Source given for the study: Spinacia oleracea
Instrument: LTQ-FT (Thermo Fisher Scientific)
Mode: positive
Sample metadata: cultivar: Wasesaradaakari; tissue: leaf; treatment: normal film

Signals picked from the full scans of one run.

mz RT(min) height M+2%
803.206 21.48 1.3e4 -
311.758 21.48 1.2e4 -
371.207 21.48 9.5e3 -
483.208 21.51 1.6e4 -
249.206 21.51 1.4e4 -
381.036 21.51 1.3e4 -
614.295 21.54 2.0e4 -
552.866 21.54 1.8e4 -
502.607 21.54 1.3e4 -
394.908 21.54 1.3e4 -
425.285 21.54 1.2e4 -
460.724 21.54 1.1e4 -
621.182 21.57 1.1e4 -
312.124 21.57 9.2e3 -
656.220 21.61 2.2e4 -
840.258 21.61 1.6e4 -
591.172 21.61 1.4e4 -
509.093 21.64 2.9e4 -
631.225 21.64 2.7e4 -
482.627 21.64 2.6e4 -
425.289 21.64 1.3e4 -
368.583 21.64 1.0e4 -
765.225 21.67 3.2e4 -
501.161 21.67 3.2e4 -
1303.323 21.67 1.7e4 -
923.247 21.67 1.3e4 -
655.199 21.71 1.8e4 -
311.758 21.78 3.3e4 -
614.287 21.78 2.7e4 -
311.754 21.78 2.7e4 -
467.633 21.78 2.7e4 -
803.205 21.78 2.2e4 -
502.601 21.78 1.5e4 -
936.174 21.78 1.2e4 -
614.312 21.82 2.3e4 -
1201.387 21.82 2.2e4 -
552.883 21.82 1.9e4 -
921.448 21.82 1.6e4 -
855.332 21.82 1.1e4 -
1036.333 21.82 9.7e3 -
381.036 21.82 9.7e3 -
591.172 21.85 1.5e4 -
394.919 21.85 1.4e4 -
460.738 21.85 1.4e4 -
368.592 21.85 8.7e3 -
788.217 21.85 8.5e3 -
425.093 21.89 2.2e4 -
656.220 21.89 2.0e4 -
511.327 21.89 1.3e4 -
386.108 21.89 1.2e4 -
957.263 21.92 8.6e3 -
994.940 21.95 2.7e4 -
308.001 21.95 1.5e4 -
321.758 22.01 3.0e4 -
482.640 22.01 2.8e4 -
552.871 22.01 2.5e4 -
833.217 22.01 2.1e4 -
368.584 22.01 1.1e4 -
614.275 22.01 1.0e4 -
691.086 22.04 3.0e4 -
789.808 22.04 2.8e4 -
394.912 22.04 2.1e4 -
1382.130 22.04 2.1e4 -
425.289 22.04 2.0e4 -
502.613 22.04 2.0e4 -
460.730 22.04 1.8e4 -
224.066 22.04 1.5e4 -
872.285 22.04 9.9e3 -
1108.797 22.04 9.0e3 -
345.549 22.04 8.8e3 -
1279.461 22.08 2.1e4 -
921.439 22.08 1.8e4 -
709.141 22.08 1.2e4 -
378.030 22.08 1.0e4 -
693.166 22.08 9.9e3 -
1097.701 22.08 9.1e3 -
789.840 22.11 1.9e4 -
614.322 22.11 1.9e4 -
394.921 22.11 1.6e4 -
921.475 22.11 1.6e4 -
502.633 22.11 1.4e4 -
460.741 22.11 1.4e4 -
425.300 22.11 1.3e4 -
309.998 22.11 1.2e4 -
610.273 22.13 2.8e4 -
1105.720 22.13 1.9e4 -
1134.534 22.13 1.4e4 -
368.594 22.13 1.0e4 -
1036.336 22.13 9.7e3 -
614.304 22.16 3.1e4 -
552.878 22.16 2.8e4 -
789.819 22.16 2.7e4 -
1257.512 22.16 2.5e4 -
936.919 22.16 2.4e4 -
425.093 22.16 2.4e4 -
394.916 22.16 2.1e4 -
425.293 22.16 1.9e4 -
502.618 22.16 1.9e4 -
460.733 22.16 1.8e4 -
667.247 22.16 1.8e4 -
936.667 22.16 1.7e4 -
687.191 22.16 1.7e4 -
368.587 22.16 1.5e4 -
324.623 22.16 1.2e4 -
345.552 22.16 9.9e3 -
926.418 22.20 2.6e4 -
503.192 22.23 1.4e4 -
541.282 22.23 1.3e4 -
610.213 22.23 1.2e4 -
612.210 22.23 1.1e4 -
691.110 22.26 2.4e4 -
552.891 22.26 1.9e4 -
394.928 22.26 1.5e4 -
1124.686 22.26 1.5e4 -
460.748 22.26 1.4e4 -
469.354 22.26 1.4e4 -
1232.407 22.26 8.9e3 -
995.267 22.30 9.3e3 -
350.117 22.33 2.9e4 -
1287.330 22.33 1.4e4 -
309.998 22.33 1.1e4 -
1215.402 22.36 1.4e4 -
855.332 22.36 9.7e3 -
614.282 22.40 3.0e4 -
519.208 22.40 2.4e4 -
712.210 22.40 2.1e4 -
1105.683 22.40 1.8e4 -
394.901 22.40 1.8e4 -
308.001 22.40 1.4e4 -
368.573 22.40 1.3e4 -
240.658 22.42 2.7e4 -
522.344 22.42 2.6e4 -
552.855 22.42 2.6e4 -
1089.594 22.42 2.3e4 -
789.786 22.42 2.2e4 -
1071.394 22.42 2.2e4 -
498.343 22.42 2.0e4 -
502.597 22.42 1.9e4 -
672.251 22.42 1.8e4 -
921.411 22.42 1.7e4 -
460.715 22.42 1.7e4 -
1051.576 22.42 1.7e4 -
1050.571 22.42 1.5e4 -
347.222 22.42 1.2e4 -
691.082 22.45 2.9e4 -
789.814 22.48 2.0e4 -
771.272 22.48 1.7e4 -
236.184 22.52 2.0e4 -
200.128 22.52 1.0e4 -
949.187 22.52 8.5e3 -
966.290 22.55 2.0e4 -
817.220 22.55 1.6e4 -
474.642 22.55 1.3e4 -
309.998 22.55 1.2e4 -
789.805 22.58 2.4e4 -
469.355 22.58 1.4e4 -
460.726 22.62 1.6e4 -
394.918 22.68 1.1e4 -
619.131 22.68 9.7e3 -
847.232 22.72 2.9e4 -
326.434 22.72 2.7e4 -
691.102 22.72 2.5e4 -
614.315 22.72 2.4e4 -
326.430 22.72 2.3e4 -
789.828 22.72 2.0e4 -
552.884 22.72 1.9e4 -
394.921 22.72 1.4e4 -
979.194 22.72 1.3e4 -
460.738 22.72 1.3e4 -
266.233 22.72 1.2e4 -
236.184 22.75 2.6e4 -
1281.581 22.75 1.2e4 -
1300.053 22.75 1.2e4 -
1141.271 22.78 2.9e4 -
502.615 22.78 1.7e4 -
614.285 22.82 2.1e4 -
1139.656 22.82 1.4e4 -
520.276 22.85 1.7e4 -
614.262 22.85 1.5e4 -
1105.508 22.85 1.0e4 -
249.206 22.85 9.7e3 -
451.164 22.88 1.5e4 -
932.321 22.88 1.5e4 -
691.065 22.88 1.5e4 -
247.557 22.91 2.1e4 -
1103.391 22.91 1.7e4 -
812.421 22.91 1.1e4 -
1297.313 22.94 2.6e4 -
429.176 22.94 2.4e4 -
641.172 22.94 2.3e4 -
333.061 22.94 1.0e4 -
935.248 22.97 1.8e4 -
425.294 22.97 1.6e4 -
460.735 22.97 1.5e4 -
267.739 22.97 9.0e3 -
490.229 23.00 2.7e4 -
789.792 23.00 2.0e4 -
522.249 23.00 1.8e4 -
401.610 23.00 1.1e4 -
236.184 23.03 2.8e4 -
